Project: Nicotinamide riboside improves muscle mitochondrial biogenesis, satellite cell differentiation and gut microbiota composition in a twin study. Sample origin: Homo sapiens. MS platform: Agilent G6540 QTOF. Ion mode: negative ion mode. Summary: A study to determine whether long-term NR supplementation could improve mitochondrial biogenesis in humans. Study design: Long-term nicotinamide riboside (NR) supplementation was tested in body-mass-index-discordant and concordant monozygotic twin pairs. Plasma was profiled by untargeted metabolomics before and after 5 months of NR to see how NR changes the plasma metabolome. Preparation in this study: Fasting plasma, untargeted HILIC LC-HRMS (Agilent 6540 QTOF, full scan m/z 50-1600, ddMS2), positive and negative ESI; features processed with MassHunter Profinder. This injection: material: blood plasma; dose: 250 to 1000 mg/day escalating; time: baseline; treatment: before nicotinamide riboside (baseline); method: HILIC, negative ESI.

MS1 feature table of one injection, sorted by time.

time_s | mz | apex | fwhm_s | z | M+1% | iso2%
664 | 801.006 | 1.3e3 | 24 | - | - | -
664 | 378.995 | 1.2e3 | 21 | - | - | -
664 | 632.997 | 1.1e3 | 11 | - | - | -
664 | 528.992 | 1.1e3 | 5 | - | - | -
664 | 496.992 | 1.0e3 | 7 | - | - | -
664 | 296.993 | 1.0e3 | 6 | - | - | -
664 | 562.992 | 9.6e2 | 2 | - | - | -
664 | 168.991 | 9.4e2 | 13 | - | - | -
664 | 807.003 | 8.8e2 | 20 | - | - | -
664 | 763.012 | 8.2e2 | 16 | - | - | -
664 | 830.998 | 8.2e2 | 15 | - | - | -
664 | 570.997 | 1.2e3 | 46 | - | - | -
664 | 544.998 | 1.2e3 | 12 | - | - | -
664 | 360.993 | 1.2e3 | 18 | - | - | -
664 | 312.990 | 9.4e2 | 5 | - | - | -
664 | 836.996 | 8.3e2 | 8 | - | - | -
664 | 899.003 | 8.2e2 | 20 | - | - | -
665 | 602.997 | 1.2e3 | 31 | - | - | -
665 | 817.002 | 1.1e3 | 60 | - | - | -
665 | 739.002 | 1.1e3 | 44 | - | - | -
665 | 655.002 | 1.1e3 | 7 | - | - | -
665 | 757.005 | 1.1e3 | 18 | - | - | -
665 | 556.998 | 1.0e3 | 15 | - | - | -
665 | 595.001 | 1.0e3 | 9 | - | - | -
665 | 887.005 | 9.4e2 | 34 | - | - | -
665 | 923.004 | 8.6e2 | 17 | - | - | -
665 | 1091.012 | 8.2e2 | 9 | - | - | -
665 | 455.002 | 1.2e3 | 6 | - | - | -
665 | 538.995 | 1.2e3 | 26 | - | - | -
665 | 704.997 | 1.1e3 | 15 | - | - | -
665 | 256.986 | 1.1e3 | 23 | - | - | -
665 | 230.989 | 1.0e3 | 20 | - | - | -
665 | 741.001 | 1.0e3 | 56 | - | - | -
665 | 644.997 | 1.0e3 | 13 | - | - | -
665 | 855.000 | 8.9e2 | 7 | - | - | -
665 | 949.013 | 8.5e2 | 20 | - | - | -
665 | 321.003 | 8.4e2 | 5 | - | - | -
666 | 583.002 | 1.3e3 | 11 | - | - | -
666 | 446.993 | 1.3e3 | 18 | - | - | -
666 | 474.999 | 1.3e3 | 7 | - | - | -
666 | 520.996 | 1.2e3 | 50 | - | - | -
666 | 773.005 | 1.2e3 | 31 | - | - | -
666 | 672.999 | 1.1e3 | 23 | - | - | -
666 | 500.993 | 1.1e3 | 12 | - | - | -
666 | 821.006 | 1.0e3 | 27 | - | - | -
666 | 719.006 | 9.7e2 | 9 | - | - | -
666 | 823.004 | 9.0e2 | 23 | - | - | -
666 | 304.998 | 9.0e2 | 14 | - | - | -
666 | 284.996 | 8.5e2 | 21 | - | - | -
666 | 855.011 | 8.5e2 | 25 | - | - | -
667 | 432.997 | 1.2e3 | 30 | - | - | -
667 | 322.995 | 1.2e3 | 29 | - | - | -
667 | 262.995 | 1.1e3 | 6 | - | - | -
667 | 735.003 | 1.1e3 | 60 | - | - | -
667 | 743.003 | 9.6e2 | 10 | - | - | -
667 | 545.003 | 1.3e3 | 5 | - | - | -
667 | 436.993 | 1.3e3 | 5 | - | - | -
667 | 416.996 | 1.2e3 | 18 | - | - | -
667 | 484.993 | 1.1e3 | 7 | - | - | -
667 | 373.001 | 1.0e3 | 6 | - | - | -
667 | 288.993 | 1.0e3 | 8 | - | - | -
667 | 302.993 | 1.0e3 | 7 | - | - | -
667 | 663.006 | 9.7e2 | 16 | - | - | -
667 | 352.990 | 9.7e2 | 13 | - | - | -
668 | 468.995 | 1.2e3 | 9 | - | - | -
668 | 456.992 | 1.1e3 | 18 | - | - | -
668 | 771.006 | 1.1e3 | 22 | - | - | -
668 | 569.002 | 1.1e3 | 7 | - | - | -
668 | 412.996 | 1.1e3 | 4 | - | - | -
668 | 789.003 | 1.0e3 | 38 | - | - | -
668 | 863.006 | 1.0e3 | 32 | - | - | -
668 | 881.009 | 9.7e2 | 35 | - | - | -
669 | 841.007 | 1.0e3 | 23 | - | - | -
669 | 777.004 | 9.6e2 | 18 | - | - | -
669 | 291.003 | 9.6e2 | 7 | - | - | -
669 | 983.008 | 8.7e2 | 46 | - | - | -
669 | 901.004 | 8.3e2 | 12 | - | - | -
669 | 1021.014 | 8.2e2 | 28 | - | - | -
669 | 701.006 | 1.2e3 | 22 | - | - | -
669 | 342.994 | 1.2e3 | 12 | - | - | -
669 | 514.999 | 1.2e3 | 24 | - | - | -
669 | 649.001 | 1.2e3 | 24 | - | - | -
669 | 681.003 | 1.2e3 | 29 | - | - | -
669 | 546.998 | 1.2e3 | 29 | - | - | -
669 | 460.994 | 1.1e3 | 6 | - | - | -
669 | 717.003 | 1.1e3 | 34 | - | - | -
669 | 593.001 | 1.1e3 | 8 | - | - | -
669 | 709.003 | 1.0e3 | 67 | - | - | -
670 | 715.003 | 1.2e3 | 5 | - | - | -
670 | 660.997 | 1.1e3 | 13 | - | - | -
670 | 620.997 | 1.1e3 | 30 | - | - | -
670 | 524.995 | 1.3e3 | 31 | - | - | -
670 | 259.000 | 1.2e3 | 26 | - | - | -
670 | 690.999 | 1.0e3 | 27 | - | - | -
670 | 246.982 | 9.2e2 | 17 | - | - | -
670 | 897.006 | 8.7e2 | 19 | - | - | -
670 | 837.010 | 8.4e2 | 9 | - | - | -
670 | 543.003 | 8.3e2 | 4 | - | - | -
671 | 713.003 | 1.2e3 | 56 | - | - | -
671 | 689.003 | 1.2e3 | 43 | - | - | -
671 | 865.008 | 1.1e3 | 16 | - | - | -
671 | 699.001 | 1.1e3 | 33 | - | - | -
671 | 312.994 | 1.1e3 | 3 | - | - | -
671 | 719.003 | 1.0e3 | 19 | - | - | -
671 | 859.003 | 9.3e2 | 34 | - | - | -
672 | 665.002 | 1.2e3 | 23 | - | - | -
672 | 420.995 | 1.1e3 | 3 | - | - | -
672 | 274.991 | 1.0e3 | 15 | - | - | -
672 | 913.010 | 9.3e2 | 37 | - | - | -
672 | 827.004 | 9.0e2 | 29 | - | - | -
672 | 797.010 | 9.0e2 | 12 | - | - | -
672 | 292.988 | 1.1e3 | 4 | - | - | -
672 | 883.005 | 1.0e3 | 31 | - | - | -
672 | 871.004 | 9.0e2 | 44 | - | - | -
672 | 893.006 | 8.8e2 | 30 | - | - | -
673 | 536.998 | 1.3e3 | 46 | - | - | -
673 | 623.000 | 1.3e3 | 31 | - | - | -
673 | 596.997 | 1.3e3 | 22 | - | - | -
673 | 366.995 | 1.2e3 | 16 | - | - | -
673 | 256.989 | 1.2e3 | 15 | - | - | -
673 | 588.997 | 1.1e3 | 26 | - | - | -
673 | 749.004 | 1.1e3 | 24 | - | - | -
673 | 312.988 | 1.0e3 | 2 | - | - | -
673 | 785.002 | 9.9e2 | 53 | - | - | -
673 | 945.005 | 8.9e2 | 34 | - | - | -
673 | 955.003 | 8.9e2 | 4 | - | - | -
673 | 935.003 | 8.9e2 | 20 | - | - | -
673 | 540.996 | 1.3e3 | 23 | - | - | -
673 | 659.000 | 1.1e3 | 40 | - | - | -
673 | 639.003 | 1.1e3 | 18 | - | - | -
673 | 723.001 | 1.1e3 | 39 | - | - | -
673 | 706.998 | 9.7e2 | 7 | - | - | -
673 | 266.989 | 9.4e2 | 15 | - | - | -
673 | 192.990 | 9.4e2 | 23 | - | - | -
673 | 688.998 | 9.0e2 | 7 | - | - | -
673 | 743.009 | 8.6e2 | 8 | - | - | -
673 | 282.995 | 8.4e2 | 5 | - | - | -
674 | 396.991 | 1.3e3 | 9 | - | - | -
674 | 663.000 | 1.2e3 | 18 | - | - | -
674 | 492.994 | 1.2e3 | 26 | - | - | -
674 | 378.998 | 1.1e3 | 4 | - | - | -
674 | 306.995 | 1.1e3 | 7 | - | - | -
674 | 254.989 | 1.0e3 | 18 | - | - | -
674 | 633.003 | 1.0e3 | 4 | - | - | -
674 | 799.006 | 9.3e2 | 7 | - | - | -
674 | 903.010 | 9.0e2 | 20 | - | - | -
674 | 855.002 | 8.6e2 | 13 | - | - | -
674 | 328.992 | 8.2e2 | 4 | - | - | -
675 | 512.998 | 1.3e3 | 23 | - | - | -
675 | 250.995 | 1.2e3 | 12 | - | - | -
675 | 352.994 | 1.2e3 | 19 | - | - | -
675 | 531.000 | 1.2e3 | 22 | - | - | -
675 | 368.985 | 1.2e3 | 5 | - | - | -
675 | 550.994 | 1.2e3 | 5 | - | - | -
675 | 705.003 | 1.2e3 | 11 | - | - | -
675 | 493.000 | 1.1e3 | 9 | - | - | -
675 | 815.008 | 9.2e2 | 29 | - | - | -
675 | 272.996 | 9.1e2 | 19 | - | - | -
675 | 247.000 | 1.2e3 | 8 | - | - | -
675 | 580.999 | 1.2e3 | 12 | - | - | -
675 | 286.986 | 1.1e3 | 3 | - | - | -
675 | 765.006 | 1.0e3 | 39 | - | - | -
675 | 831.000 | 9.5e2 | 12 | - | - | -
675 | 212.996 | 9.3e2 | 10 | - | - | -
675 | 915.007 | 8.3e2 | 25 | - | - | -
676 | 398.995 | 1.2e3 | 11 | - | - | -
676 | 528.997 | 1.1e3 | 13 | - | - | -
676 | 824.994 | 1.0e3 | 6 | - | - | -
676 | 867.004 | 9.1e2 | 40 | - | - | -
676 | 1077.002 | 9.0e2 | 9 | - | - | -
676 | 240.991 | 1.2e3 | 14 | - | - | -
676 | 371.000 | 1.1e3 | 3 | - | - | -
676 | 645.004 | 1.1e3 | 9 | - | - | -
676 | 889.006 | 9.2e2 | 17 | - | - | -
676 | 293.176 | 9.0e2 | 12 | - | - | -
676 | 278.990 | 8.7e2 | 12 | - | - | -
677 | 605.000 | 1.3e3 | 36 | - | - | -
677 | 402.992 | 1.1e3 | 10 | - | - | -
677 | 960.995 | 9.7e2 | 5 | - | - | -
677 | 839.003 | 9.3e2 | 13 | - | - | -
677 | 748.994 | 9.1e2 | 5 | - | - | -
678 | 751.011 | 8.6e2 | 7 | - | - | -
678 | 632.997 | 1.2e3 | 31 | - | - | -
678 | 482.995 | 1.2e3 | 17 | - | - | -
678 | 814.995 | 1.2e3 | 6 | - | - | -
678 | 476.990 | 1.1e3 | 4 | - | - | -
678 | 506.988 | 1.1e3 | 6 | - | - | -
678 | 807.008 | 8.7e2 | 6 | 1 | 73 | -
679 | 544.997 | 1.3e3 | 12 | - | - | -
679 | 582.997 | 1.2e3 | 28 | - | - | -
679 | 402.999 | 1.1e3 | 33 | - | - | -
679 | 590.997 | 1.1e3 | 37 | - | - | -
679 | 917.011 | 9.2e2 | 23 | - | - | -
679 | 833.002 | 8.8e2 | 6 | - | - | -
680 | 556.998 | 1.2e3 | 30 | - | - | -
680 | 378.999 | 1.2e3 | 8 | - | - | -
680 | 823.007 | 1.0e3 | 23 | - | - | -
680 | 258.998 | 1.0e3 | 4 | - | - | -
680 | 334.991 | 1.0e3 | 4 | - | - | -
680 | 977.008 | 9.4e2 | 28 | - | - | -
